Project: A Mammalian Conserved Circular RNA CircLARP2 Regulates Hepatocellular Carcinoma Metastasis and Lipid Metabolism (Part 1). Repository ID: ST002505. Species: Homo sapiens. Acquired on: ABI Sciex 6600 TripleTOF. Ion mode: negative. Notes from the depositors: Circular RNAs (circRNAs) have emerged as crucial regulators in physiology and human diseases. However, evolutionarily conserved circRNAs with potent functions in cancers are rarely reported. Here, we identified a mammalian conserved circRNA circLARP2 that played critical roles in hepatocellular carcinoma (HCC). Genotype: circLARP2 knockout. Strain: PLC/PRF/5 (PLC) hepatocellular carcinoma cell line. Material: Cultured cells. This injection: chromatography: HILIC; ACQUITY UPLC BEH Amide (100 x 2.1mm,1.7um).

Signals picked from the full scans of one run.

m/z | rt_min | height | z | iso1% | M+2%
498.289 | 2.40 | 2.0e3 | - | - | -
267.170 | 2.40 | 1.7e3 | - | - | -
832.607 | 2.40 | 1.7e3 | - | - | -
281.247 | 2.40 | 1.6e3 | - | - | -
664.422 | 2.40 | 1.2e3 | 1 | 38 | -
253.216 | 2.40 | 9.2e2 | - | - | -
776.558 | 2.41 | 5.2e3 | - | - | -
777.572 | 2.41 | 2.3e3 | - | - | -
671.465 | 2.41 | 1.6e3 | - | - | -
674.508 | 2.41 | 1.6e3 | - | - | -
159.102 | 2.41 | 1.1e3 | - | - | -
780.544 | 2.41 | 9.8e2 | - | - | -
793.544 | 2.42 | 4.6e3 | - | - | -
737.498 | 2.42 | 1.3e3 | - | - | -
779.555 | 2.42 | 9.9e2 | - | - | -
740.523 | 2.43 | 7.6e3 | 1 | 43 | -
672.495 | 2.43 | 3.7e3 | - | - | -
114.935 | 2.43 | 1.1e3 | - | - | -
480.309 | 2.44 | 1.9e3 | 1 | 41 | -
185.155 | 2.44 | 1.5e3 | - | - | -
704.527 | 2.44 | 1.3e3 | - | - | -
690.505 | 2.45 | 7.3e3 | 1 | 41 | 15
147.045 | 2.45 | 3.7e3 | - | - | -
119.050 | 2.45 | 1.5e3 | - | - | -
827.521 | 2.45 | 1.2e3 | - | - | -
179.036 | 2.45 | 1.1e3 | - | - | -
662.475 | 2.46 | 2.6e3 | 1 | 40 | -
478.295 | 2.46 | 1.5e3 | - | - | -
801.505 | 2.46 | 1.0e3 | - | - | -
117.056 | 2.48 | 1.5e3 | - | - | -
686.474 | 2.48 | 1.4e3 | - | - | -
554.343 | 2.48 | 1.3e3 | - | - | -
232.047 | 2.48 | 1.0e3 | - | - | -
204.068 | 2.49 | 3.3e3 | - | - | -
450.091 | 2.49 | 1.5e3 | - | - | -
214.144 | 2.49 | 1.4e3 | - | - | -
149.027 | 2.49 | 9.2e2 | - | - | -
248.972 | 2.50 | 2.4e3 | - | - | -
366.120 | 2.50 | 1.7e3 | 1 | 40 | -
450.096 | 2.50 | 1.4e3 | - | - | -
